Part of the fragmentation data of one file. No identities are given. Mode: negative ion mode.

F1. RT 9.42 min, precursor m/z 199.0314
Ion m/z | Height (%)
41.0121 | 3
59.0130 | 3
61.9854 | 100
101.0035 | 3
115.0490 | 3
184.0738 | 3

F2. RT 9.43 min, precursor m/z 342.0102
Ion m/z | Height (%)
61.9876 | 100
83.0414 | 29
114.0235 | 33
114.0505 | 67
157.0362 | 29
202.0467 | 29

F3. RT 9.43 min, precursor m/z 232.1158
Ion m/z | Height (%)
44.0102 | 16
59.0108 | 80
61.9843 | 100
73.0371 | 16
83.0491 | 100
90.0356 | 16
98.0628 | 16
103.0001 | 20
126.0557 | 20
135.0215 | 20
158.0311 | 16

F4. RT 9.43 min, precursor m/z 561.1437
Ion m/z | Height (%)
61.9855 | 100
199.0269 | 15
270.9444 | 17
309.9099 | 15
325.9720 | 17
376.0157 | 15
403.9872 | 15
499.0112 | 15

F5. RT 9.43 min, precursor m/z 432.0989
Ion m/z | Height (%)
61.9864 | 100
114.0562 | 20

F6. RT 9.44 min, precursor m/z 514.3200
Ion m/z | Height (%)
61.9876 | 100
222.0294 | 5
330.0801 | 5

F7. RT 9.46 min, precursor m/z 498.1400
Ion m/z | Height (%)
61.9844 | 100
89.0215 | 42
113.0206 | 50
119.0288 | 50
140.0282 | 42
169.0315 | 42
179.0381 | 50
200.9515 | 42
221.0568 | 50
291.0663 | 42
296.0085 | 50
415.9523 | 42
452.1428 | 100

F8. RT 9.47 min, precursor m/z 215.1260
Ion m/z | Height (%)
44.9948 | 27
59.0131 | 100
83.0466 | 32
113.0235 | 27
140.0265 | 27
153.1227 | 65
187.1016 | 27
197.1175 | 100

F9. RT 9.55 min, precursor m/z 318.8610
Ion m/z | Height (%)
59.0117 | 80
61.9874 | 39
77.0425 | 17
82.9736 | 100
89.0254 | 20
98.9457 | 39
115.0447 | 17
132.9869 | 17
145.0264 | 17
156.9699 | 39
158.9608 | 59
171.0077 | 17
177.0095 | 20
220.8867 | 100
258.9254 | 17

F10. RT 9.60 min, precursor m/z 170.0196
Ion m/z | Height (%)
41.9964 | 100
114.0461 | 100

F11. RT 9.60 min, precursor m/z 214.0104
Ion m/z | Height (%)
60.9921 | 5
100.9755 | 2
114.0551 | 100
116.0626 | 5

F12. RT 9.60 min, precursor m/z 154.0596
Ion m/z | Height (%)
66.0064 | 20
76.9638 | 8
85.0014 | 100
87.9973 | 10

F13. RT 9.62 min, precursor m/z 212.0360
Ion m/z | Height (%)
64.9664 | 4
114.0536 | 100
146.0958 | 8

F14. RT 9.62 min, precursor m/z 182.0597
Ion m/z | Height (%)
41.9982 | 17
44.0121 | 41
80.0340 | 20
81.0425 | 100
93.0384 | 4
93.0424 | 28
110.0689 | 50
137.0327 | 3
154.0547 | 2

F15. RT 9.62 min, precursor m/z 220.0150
Ion m/z | Height (%)
59.0112 | 100
81.0479 | 87
205.1442 | 87

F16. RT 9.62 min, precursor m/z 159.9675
Ion m/z | Height (%)
45.9923 | 10
59.0109 | 75
61.9855 | 100

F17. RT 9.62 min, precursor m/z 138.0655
Ion m/z | Height (%)
40.0200 | 50
41.9964 | 24
45.9884 | 50
65.0049 | 21
81.0426 | 24
92.0235 | 50
92.0276 | 24
108.0193 | 100

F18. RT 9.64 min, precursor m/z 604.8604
Ion m/z | Height (%)
156.9859 | 100
225.0265 | 88

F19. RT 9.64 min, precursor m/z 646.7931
Ion m/z | Height (%)
156.9871 | 100
218.0196 | 43
504.6718 | 43

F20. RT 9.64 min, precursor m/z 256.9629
Ion m/z | Height (%)
59.0130 | 100
60.9930 | 17
114.9813 | 8

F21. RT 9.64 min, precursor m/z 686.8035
Ion m/z | Height (%)
115.0550 | 5
156.9834 | 18
294.8890 | 12
294.9059 | 18
350.8635 | 5
392.8690 | 100
392.8857 | 30
403.9078 | 5
435.2094 | 5
490.8579 | 12

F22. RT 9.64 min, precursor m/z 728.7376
Ion m/z | Height (%)
116.9560 | 24
334.8257 | 24
370.8261 | 21
390.7862 | 75
432.7455 | 24
432.8273 | 75
434.8202 | 50
476.7400 | 21
488.7775 | 100
532.7462 | 24
604.6965 | 24

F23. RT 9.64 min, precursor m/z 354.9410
Ion m/z | Height (%)
59.0120 | 100
60.9909 | 4
114.9769 | 15
156.9853 | 14

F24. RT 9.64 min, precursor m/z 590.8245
Ion m/z | Height (%)
144.9752 | 13
156.9869 | 100
196.9144 | 15
235.0297 | 13
270.8424 | 15
294.9011 | 61
296.8680 | 31
296.8969 | 61
332.8647 | 15
350.8451 | 15
350.8583 | 76
368.8053 | 31
368.8484 | 31
392.8830 | 46

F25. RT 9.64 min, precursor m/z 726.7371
Ion m/z | Height (%)
156.9836 | 67
277.2227 | 29
376.8896 | 33
432.8044 | 100
519.0569 | 29
530.7798 | 67
584.7607 | 29
667.2074 | 29

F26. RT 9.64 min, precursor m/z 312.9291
Ion m/z | Height (%)
59.0119 | 100
74.9960 | 4
89.0201 | 44
91.0208 | 6
115.0580 | 8
119.0301 | 10
253.0806 | 6

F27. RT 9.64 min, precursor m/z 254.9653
Ion m/z | Height (%)
59.0120 | 100

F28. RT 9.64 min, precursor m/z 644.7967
Ion m/z | Height (%)
73.0275 | 43
116.9530 | 43
225.1577 | 43
350.8478 | 49
350.8531 | 100
392.8636 | 49
392.9220 | 49
490.8580 | 43

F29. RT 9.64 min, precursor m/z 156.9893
Ion m/z | Height (%)
59.0130 | 100

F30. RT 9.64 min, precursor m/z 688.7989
Ion m/z | Height (%)
118.9614 | 10
156.9888 | 87
186.0380 | 9
294.8798 | 10
294.8990 | 41
334.8313 | 9
350.8508 | 51
392.8112 | 10
392.8723 | 100
394.8743 | 30
417.4443 | 10
448.8462 | 86
490.8554 | 30
546.8053 | 20

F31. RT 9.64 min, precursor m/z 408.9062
Ion m/z | Height (%)
59.0120 | 100
154.0634 | 3
156.9906 | 34
308.1292 | 3

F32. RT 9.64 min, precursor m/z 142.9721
Ion m/z | Height (%)
44.9958 | 75
59.0120 | 100
95.0507 | 4

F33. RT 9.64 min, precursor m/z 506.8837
Ion m/z | Height (%)
114.0191 | 33
156.9836 | 100
408.9174 | 29

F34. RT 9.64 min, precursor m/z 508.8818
Ion m/z | Height (%)
59.0133 | 100
143.0412 | 29
257.1373 | 29
351.0352 | 29

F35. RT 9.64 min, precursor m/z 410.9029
Ion m/z | Height (%)
59.0119 | 100
115.0611 | 12
123.0044 | 10
156.9870 | 24
177.9976 | 10

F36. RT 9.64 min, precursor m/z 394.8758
Ion m/z | Height (%)
59.0098 | 100
156.9852 | 10
252.8286 | 3
270.8426 | 4

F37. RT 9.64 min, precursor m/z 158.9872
Ion m/z | Height (%)
59.0119 | 100
60.9909 | 10

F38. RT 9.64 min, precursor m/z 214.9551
Ion m/z | Height (%)
59.0108 | 13
61.9875 | 100
114.0488 | 3
114.0547 | 6
115.0548 | 4
116.9497 | 5
155.0222 | 3

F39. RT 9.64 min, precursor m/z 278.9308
Ion m/z | Height (%)
59.0097 | 32
59.0129 | 100

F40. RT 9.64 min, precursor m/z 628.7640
Ion m/z | Height (%)
128.0786 | 21
221.8669 | 24
334.8133 | 24
334.8236 | 100
334.9057 | 24
383.1171 | 75
432.7957 | 24
432.8103 | 75
484.1241 | 21
504.7600 | 50

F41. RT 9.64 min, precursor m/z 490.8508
Ion m/z | Height (%)
59.0119 | 81
156.9887 | 100
198.7676 | 2
230.9034 | 3
294.9013 | 24
366.8279 | 3

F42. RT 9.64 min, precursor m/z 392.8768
Ion m/z | Height (%)
59.0119 | 100
156.9852 | 19
238.8524 | 2

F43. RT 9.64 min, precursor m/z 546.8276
Ion m/z | Height (%)
114.9752 | 17
156.9885 | 100
271.0846 | 17
294.8983 | 40
430.8411 | 17
512.6728 | 20

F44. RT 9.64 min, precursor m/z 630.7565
Ion m/z | Height (%)
89.0227 | 29
117.9504 | 29
310.7870 | 29
334.8411 | 100
336.8286 | 67
383.1139 | 33
390.7972 | 100
408.7608 | 67
432.8273 | 100
462.7466 | 29
488.7837 | 33

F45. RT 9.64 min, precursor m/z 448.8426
Ion m/z | Height (%)
59.0087 | 24
59.0120 | 100
148.0269 | 21
156.9888 | 75
213.0331 | 21
252.8823 | 24
262.9673 | 21
294.8918 | 24

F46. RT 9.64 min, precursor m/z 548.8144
Ion m/z | Height (%)
59.0078 | 4
59.0121 | 13
61.9878 | 4
156.9910 | 100
165.0138 | 4
252.8873 | 9

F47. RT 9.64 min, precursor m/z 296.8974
Ion m/z | Height (%)
44.9976 | 3
59.0119 | 100
60.9898 | 4

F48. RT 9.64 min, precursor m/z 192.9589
Ion m/z | Height (%)
59.0066 | 2
59.0141 | 9
76.9663 | 100
93.0317 | 4
94.9796 | 19

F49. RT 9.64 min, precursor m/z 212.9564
Ion m/z | Height (%)
59.0109 | 100

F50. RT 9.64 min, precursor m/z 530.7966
Ion m/z | Height (%)
116.9547 | 11
162.9474 | 11
236.8555 | 100
272.8346 | 11
334.8340 | 25
383.1200 | 12

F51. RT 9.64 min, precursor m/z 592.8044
Ion m/z | Height (%)
156.9885 | 11
236.8527 | 23
296.8628 | 3
334.8125 | 3
334.8330 | 100
350.8710 | 5
352.8685 | 8
394.8594 | 5
432.8063 | 11
432.8209 | 23
